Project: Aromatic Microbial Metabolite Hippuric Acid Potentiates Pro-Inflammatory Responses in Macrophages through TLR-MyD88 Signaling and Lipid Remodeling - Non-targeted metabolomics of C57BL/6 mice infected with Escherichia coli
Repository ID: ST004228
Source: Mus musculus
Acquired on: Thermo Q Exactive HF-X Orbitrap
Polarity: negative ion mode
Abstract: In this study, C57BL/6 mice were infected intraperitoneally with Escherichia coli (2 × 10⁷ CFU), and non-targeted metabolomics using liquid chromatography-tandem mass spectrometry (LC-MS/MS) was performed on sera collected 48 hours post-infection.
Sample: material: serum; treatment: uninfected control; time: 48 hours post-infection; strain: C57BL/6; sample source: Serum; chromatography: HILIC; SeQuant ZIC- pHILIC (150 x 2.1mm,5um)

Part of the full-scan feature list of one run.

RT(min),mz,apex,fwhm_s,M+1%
6.52,320.9648,3.8e5,17,-
6.52,322.9628,3.7e5,16,-
6.52,335.1158,3.5e5,9,-
6.52,143.0349,2.9e5,20,-
6.52,185.0432,2.6e5,11,-
6.52,123.9020,2.4e5,18,-
6.54,142.9172,2.2e6,9,-
6.54,98.9668,1.2e6,6,-
6.56,136.0403,5.6e5,13,-
6.57,163.0657,2.7e5,11,-
6.61,138.0197,3.3e6,18,-
6.61,115.0764,2.3e6,18,-
6.61,84.0091,1.6e6,6,-
6.61,303.0117,2.7e5,26,-
6.63,187.0029,4.2e5,25,-
6.65,143.1077,2.6e6,22,-
6.65,87.0452,1.9e6,16,-
6.65,76.9701,1.1e6,27,-
6.65,147.0299,7.4e5,34,-
6.65,212.0024,5.0e5,11,-
6.65,149.0459,2.4e5,13,-
6.65,222.0984,2.4e5,13,-
6.67,657.3230,6.0e5,8,34
6.67,328.1573,3.6e5,9,39
6.69,191.0199,3.7e6,21,-
6.71,84.0091,1.5e6,7,-
6.72,91.0221,3.3e6,18,-
6.72,154.0575,2.4e6,6,-
6.72,216.0990,6.4e5,16,11
6.72,300.0090,6.0e5,21,-
6.72,258.0751,3.4e5,15,-
6.76,92.9280,7.5e5,10,-
6.76,330.8616,4.3e5,18,18
6.78,252.8843,2.2e6,21,-
6.78,372.9709,6.3e5,46,-
6.78,179.0211,5.9e5,25,-
6.78,332.8595,4.8e5,20,16
6.78,137.9866,4.2e5,38,-
6.80,254.8822,2.4e6,21,-
6.80,101.0608,2.1e6,21,-
6.80,171.1391,1.2e6,76,-
6.80,210.9830,1.2e6,56,-
6.80,308.0778,9.9e5,22,15
6.80,302.0070,6.0e5,20,-
6.80,184.0205,3.0e5,16,-
6.82,154.0370,7.3e5,17,-
6.84,129.0193,3.6e6,37,-
6.84,135.0299,2.6e6,16,-
6.84,147.0299,1.1e6,9,-
6.84,170.9969,8.4e5,61,-
6.86,134.8946,2.2e6,16,-
6.89,154.0576,1.4e6,9,-
6.91,242.0785,1.9e6,12,10
6.91,278.0550,1.5e6,12,8
6.91,300.0396,9.5e5,42,-
6.91,329.1033,7.7e5,8,19
6.91,326.9613,2.9e5,21,-
6.91,164.0480,2.5e5,6,-
6.93,101.0607,1.7e6,4,-
6.93,102.0560,1.2e6,24,-
6.93,137.0356,2.4e5,24,-
6.95,147.0299,1.5e6,9,-
6.95,294.9935,1.4e6,35,-
6.95,116.0505,1.3e6,6,-
6.95,177.0405,6.1e5,21,-
6.95,213.0174,4.6e5,13,-
6.97,256.0595,2.8e6,24,-
6.97,188.0929,9.3e5,39,11
6.97,258.0565,8.9e5,21,14
6.97,174.9567,6.7e5,33,-
6.97,322.9885,5.7e5,12,-
6.97,324.9866,5.5e5,12,-
6.97,445.6997,3.4e5,9,54
6.97,165.0193,2.9e5,203,-
6.97,233.0780,2.7e5,18,-
6.99,230.1035,7.5e5,8,-
6.99,217.1082,5.7e5,9,-
6.99,279.0391,4.0e5,12,-
6.99,155.0462,2.8e5,20,-
6.99,212.0024,2.4e5,11,-
7.01,89.0244,3.1e6,8,-
7.01,201.0537,3.7e5,12,-
7.01,194.9059,3.4e5,55,-
7.01,241.1196,3.0e5,7,-
7.01,364.0841,3.0e5,20,-
7.01,244.1191,2.8e5,31,-
7.02,210.9317,4.5e6,12,-
7.02,173.0568,3.4e6,10,5
7.02,138.0196,2.8e6,4,-
7.02,348.0873,2.3e6,10,10
7.02,143.1077,2.1e6,7,-
7.02,153.0305,2.1e6,11,-
7.02,101.0608,1.8e6,34,-
7.02,495.1197,1.2e6,9,20
7.02,397.0656,7.0e5,11,-
7.02,238.1280,4.4e5,44,-
7.02,173.5399,3.1e5,10,-
7.02,257.0629,2.9e5,17,-
7.02,425.0137,2.4e5,12,-
7.04,116.0506,2.2e6,11,-
7.04,116.0716,1.3e6,4,-
7.04,197.0820,9.4e5,8,12
7.04,377.0480,5.2e5,16,-
7.04,472.1295,4.7e5,17,20
7.06,261.0413,1.6e6,16,13
7.06,105.0193,9.0e5,27,-
7.06,174.9567,7.6e5,6,-
7.06,407.1728,4.8e5,11,24
7.08,414.1708,9.1e5,16,19
7.08,187.0379,7.0e5,4,-
7.08,142.0662,6.1e5,15,-
7.08,203.0772,5.2e5,11,-
7.08,204.0801,4.2e5,13,-
7.08,429.1547,3.8e5,11,28
7.08,281.1243,3.3e5,7,-
7.08,264.0878,3.2e5,7,-
7.08,241.1084,2.8e5,8,-
7.08,78.9590,2.6e5,24,-
7.10,239.0595,4.6e6,16,11
7.10,138.0196,2.5e6,18,-
7.10,269.0548,1.4e6,11,10
7.10,293.9973,3.9e5,30,-
7.10,143.0462,3.1e5,12,-
7.12,89.0245,3.0e6,7,-
7.12,298.0934,2.6e6,10,12
7.12,181.0368,4.9e5,17,-
7.12,175.0724,4.0e5,13,-
7.14,146.0822,2.0e6,17,6
7.14,149.0455,1.1e6,16,-
7.14,187.0976,1.1e6,8,8
7.14,161.0455,5.5e5,4,-
7.14,98.9739,4.8e5,22,-
7.16,76.9700,8.3e5,26,-
7.16,650.1402,4.9e5,35,-
7.17,89.0244,2.7e6,4,-
7.17,157.1234,2.1e6,30,-
7.17,130.9572,1.7e6,19,-
7.17,172.9579,7.2e5,28,-
7.17,474.2104,4.8e5,11,49
7.17,242.1036,4.4e5,40,-
7.19,191.0198,4.2e6,4,-
7.19,91.0221,2.8e6,4,-
7.19,178.0543,5.2e5,52,-
7.19,247.0606,4.5e5,49,-
7.19,180.0337,4.0e5,9,-
7.19,128.0716,2.8e5,15,-
7.21,93.0346,3.3e6,6,-
7.21,187.0379,2.1e6,8,6
7.21,94.9251,1.5e6,6,-
7.21,255.0351,1.1e6,12,-
7.21,174.9567,8.9e5,13,-
7.21,333.0124,4.3e5,12,-
7.21,212.9285,3.5e5,34,-
7.21,94.9815,3.3e5,8,-
7.21,192.0337,2.7e5,24,-
7.21,96.9765,2.3e5,11,-
7.23,208.9859,3.7e6,56,-
7.23,196.0650,2.6e6,30,-
7.23,248.0543,2.2e6,50,-
7.23,84.0091,1.6e6,51,-
7.23,209.9342,1.5e6,36,15
7.23,236.0599,3.8e5,9,-
7.23,255.0875,3.3e5,8,-
7.23,96.9221,2.4e5,24,-
7.23,402.1633,2.4e5,8,-
7.23,254.0387,2.4e5,15,-
7.23,283.0301,2.4e5,11,-
7.25,179.0562,3.5e6,10,5
7.25,149.0455,3.2e6,9,5
7.25,132.9543,7.7e5,36,-
7.25,145.0618,5.3e5,10,-
7.25,273.1014,3.2e5,42,-
7.25,253.0194,2.5e5,13,-
7.27,119.0349,1.4e6,8,-
7.27,232.9248,1.4e6,22,-
7.27,287.9116,3.6e5,15,-
7.29,93.0346,3.5e6,8,-
7.29,286.9121,2.2e6,25,-
7.29,315.0724,1.2e6,8,12
7.29,288.9091,9.6e5,24,-
7.29,336.8986,8.4e5,37,-
7.29,217.1082,4.1e5,8,-
7.29,287.1250,3.6e5,7,-
7.30,191.0198,4.4e6,16,-
7.30,129.0193,3.7e6,30,-
7.30,267.1087,2.9e6,8,9
7.30,303.0853,1.2e6,8,9
7.30,185.0222,8.2e5,28,-
7.32,289.0697,3.0e6,11,9
7.32,122.0855,1.5e6,16,-
7.32,152.0483,4.3e5,16,-
7.32,228.0096,3.9e5,29,-
7.32,209.9893,2.6e5,52,-
7.34,167.0228,1.8e6,6,-
7.34,94.9251,1.8e6,9,-
7.34,271.0937,3.8e5,7,-
7.34,96.9621,2.5e5,30,-
7.34,96.9775,2.5e5,15,-
7.36,239.0038,1.5e6,9,-
7.36,212.0235,1.5e6,8,-
7.36,316.9810,6.7e5,10,-
7.36,187.0193,3.0e5,26,-
7.36,334.9918,2.4e5,12,-
7.38,92.9280,2.7e6,13,-
7.38,72.9431,1.4e6,12,-
7.38,304.0160,4.0e5,20,-
7.38,238.0073,3.3e5,10,-
7.38,452.1194,3.2e5,11,20
7.40,174.9566,8.6e5,10,-
7.40,98.9738,7.1e5,16,-
7.40,98.9649,2.5e5,12,-
7.42,87.0088,1.1e6,55,-
7.42,135.8947,4.7e5,48,-
7.42,229.0484,3.9e5,16,-
7.42,220.0828,3.7e5,11,-
7.42,308.0776,3.2e5,8,-
7.42,114.0196,2.9e5,6,-
7.42,211.0395,2.9e5,8,-
7.44,89.0244,2.6e6,8,-
7.44,138.0196,2.3e6,8,-
7.44,132.0302,1.0e6,7,-
7.44,134.8662,2.7e5,57,-
7.45,94.9251,2.1e6,4,-
7.45,181.0289,1.6e6,10,6
7.45,120.0698,1.0e6,12,-
7.45,226.0125,9.8e5,62,-
7.47,142.9985,1.7e6,22,5
7.47,163.0248,9.7e5,9,-
7.47,98.9737,7.4e5,10,-
7.47,113.0244,4.8e5,11,-
7.47,311.9121,4.8e5,35,-
7.47,167.0132,4.0e5,8,-
7.47,197.9580,2.5e5,15,-
7.49,210.9317,4.1e6,7,-
7.49,215.0329,2.8e6,4,-
7.49,89.0244,2.8e6,7,-
7.49,330.9190,2.4e6,29,-
7.49,258.9211,1.4e6,31,-
7.49,198.9543,1.0e6,17,-
7.49,150.0326,8.2e5,10,-
7.49,360.0494,8.0e5,7,16
7.49,329.9227,5.2e5,17,-
7.49,257.9249,4.3e5,31,-
7.49,306.0130,3.1e5,20,-
7.49,234.9312,3.0e5,28,-
7.49,259.9208,2.4e5,31,-
7.49,380.9054,2.4e5,10,-
7.51,312.9085,2.1e6,30,22
7.51,165.0403,1.4e6,4,-
7.51,332.9160,9.6e5,29,15
7.51,252.9417,7.0e5,16,-
7.51,276.9316,4.5e5,33,-
7.51,216.0877,3.1e5,11,-
7.51,163.8403,3.0e5,15,-
7.51,165.8373,2.6e5,28,-
7.53,92.9280,3.9e6,15,-
7.53,70.9461,2.8e6,12,-
7.53,287.0522,1.8e6,7,10
7.53,111.0200,1.0e6,7,-
7.53,164.8395,6.2e5,10,-
7.53,254.9387,2.9e5,17,-
7.53,166.8348,2.8e5,11,-
7.55,94.9251,2.6e6,9,-
7.55,346.1621,7.5e5,9,12
7.55,162.8424,7.4e5,15,-
7.55,98.9735,4.9e5,4,-
7.55,331.9190,4.6e5,33,-
7.55,96.9222,3.5e5,15,-
7.55,96.9773,3.3e5,15,-
7.55,98.9649,3.1e5,17,-
7.57,179.0561,1.3e6,4,-
7.57,146.0822,1.1e6,4,-
7.57,341.1467,6.6e5,9,19
7.57,152.9958,5.6e5,7,-
7.57,99.9701,4.5e5,35,-
7.57,100.9710,3.4e5,31,-
7.57,538.2582,3.0e5,8,42
7.59,156.9460,3.1e5,19,-
7.60,89.0244,2.7e6,9,-
7.60,174.9567,1.5e6,12,-
7.60,74.9401,6.6e5,15,-
7.60,96.9776,3.6e5,6,-
7.60,96.9622,3.2e5,11,-
7.60,142.9728,2.9e5,10,-
7.60,213.0535,2.8e5,13,-
7.60,108.9019,2.5e5,28,-
7.60,87.9727,2.5e5,10,-
7.60,89.9697,2.4e5,9,-
7.62,70.9461,3.5e6,7,-
7.62,72.9431,3.1e6,16,-
7.62,239.0037,2.9e6,8,4
7.62,277.0864,1.6e6,8,11
7.62,168.0777,1.6e6,3,10
7.62,238.0073,7.1e5,7,-
7.62,316.9809,6.6e5,8,-
7.62,279.0529,5.4e5,7,-
7.62,164.8395,5.4e5,4,-
7.62,135.0327,5.3e5,9,-
7.62,161.0567,2.9e5,8,-
7.62,140.9758,2.6e5,9,-
7.64,283.0299,9.0e5,10,-
7.64,132.8678,8.4e5,55,-
7.64,134.8647,4.6e5,66,-
7.64,284.1253,3.6e5,19,-
7.64,204.0545,2.7e5,3,-
7.64,234.0482,2.6e5,6,-
7.66,205.1311,2.3e6,7,-
7.66,208.9859,2.2e6,7,-
7.66,138.0196,2.1e6,11,-
7.66,187.1088,2.1e6,8,8
7.66,152.1199,1.7e6,8,-
7.66,211.0013,1.2e6,7,-
7.66,207.1281,7.5e5,8,-
7.66,167.0161,6.6e5,6,-
7.66,232.0513,4.1e5,7,-
7.66,319.0066,3.1e5,10,-
7.66,361.0074,3.0e5,12,-
7.66,253.0194,3.0e5,6,-
7.66,258.1096,2.7e5,12,-
7.66,125.0009,2.4e5,11,-
7.66,411.0954,2.4e5,9,-
7.68,179.0561,4.7e6,8,4
7.68,165.0405,4.1e6,12,4
7.68,202.9978,2.6e6,4,-
7.68,96.9713,1.7e6,18,-
7.68,204.9948,7.6e5,6,-
7.68,338.0520,7.2e5,7,17
7.68,96.9720,7.2e5,8,-
7.68,359.0986,5.9e5,8,-
7.68,135.0335,3.4e5,8,-
7.70,93.0346,3.8e6,11,-
7.70,168.0181,2.5e6,11,-
7.70,222.0984,2.2e6,4,-
7.70,136.8916,1.8e6,41,-
7.70,101.0243,1.7e6,7,-
7.70,84.0091,1.7e6,8,-
7.70,142.9985,1.6e6,11,-
7.70,323.0791,8.3e5,7,11
7.70,303.0584,7.3e5,7,-
7.70,112.9879,6.4e5,18,-
7.70,99.0087,5.4e5,62,-
7.70,166.0134,3.6e5,16,-
7.70,173.0819,3.2e5,13,-
7.70,132.9001,2.8e5,28,-
7.70,195.8109,2.7e5,8,-
7.70,144.0302,2.4e5,7,-
7.72,101.0607,1.7e6,15,-
7.72,145.0142,1.1e6,22,-
7.72,111.0087,9.2e5,75,-
7.72,336.0469,8.5e5,12,-
7.72,224.9798,4.8e5,4,-
7.72,367.1054,3.3e5,9,-
7.72,197.8080,3.2e5,12,-
7.72,169.8336,3.2e5,7,-
7.72,364.1032,3.1e5,8,-
7.72,333.0693,2.4e5,6,-
7.73,167.0177,1.4e6,9,-
7.73,167.0168,1.3e6,10,-
7.73,124.0152,1.0e6,10,-
7.73,357.0317,9.9e5,9,11
7.73,167.0034,5.2e5,7,-
7.73,190.0510,4.1e5,8,-
7.73,167.0389,3.2e5,6,-
7.73,167.8365,2.5e5,7,-
7.75,143.1077,2.6e6,6,-
7.75,157.1234,2.5e6,12,-
7.75,76.9700,1.0e6,11,-
7.75,167.0264,5.4e5,10,-
7.75,189.0030,3.1e5,7,-
7.75,158.1186,3.0e5,4,-
7.75,83.7633,2.9e5,11,-
7.75,83.7641,2.4e5,11,-
7.77,180.0666,4.2e6,3,-
7.77,231.1548,2.2e6,9,11
7.77,121.0294,2.1e6,17,-
7.77,115.0764,2.1e6,36,-
7.77,75.0087,1.1e6,30,-
7.77,328.1264,3.2e5,10,-
7.77,130.0508,2.6e5,12,-
7.77,167.0087,2.6e5,10,-
7.79,219.1755,4.6e6,57,-
7.79,89.0244,2.6e6,24,-
7.79,245.1143,1.0e6,12,13
7.79,160.0980,8.2e5,10,-
7.79,167.0393,4.1e5,6,-
7.79,167.0044,2.9e5,9,-
7.79,178.1085,2.3e5,11,-
7.81,87.0451,1.6e6,16,4
7.81,83.0139,2.4e5,22,-
7.83,93.0346,4.6e6,27,-
7.83,179.0562,2.2e6,8,8
7.83,359.0484,1.3e6,13,-
7.83,377.0589,5.8e5,13,14
7.83,158.1186,5.7e5,8,-
7.83,220.1191,4.1e5,11,-
7.83,185.0126,3.6e5,8,-
7.83,413.0718,3.0e5,8,-
7.83,347.0847,2.3e5,8,-
7.85,191.0200,2.8e6,7,-
7.85,154.0180,1.0e6,9,-
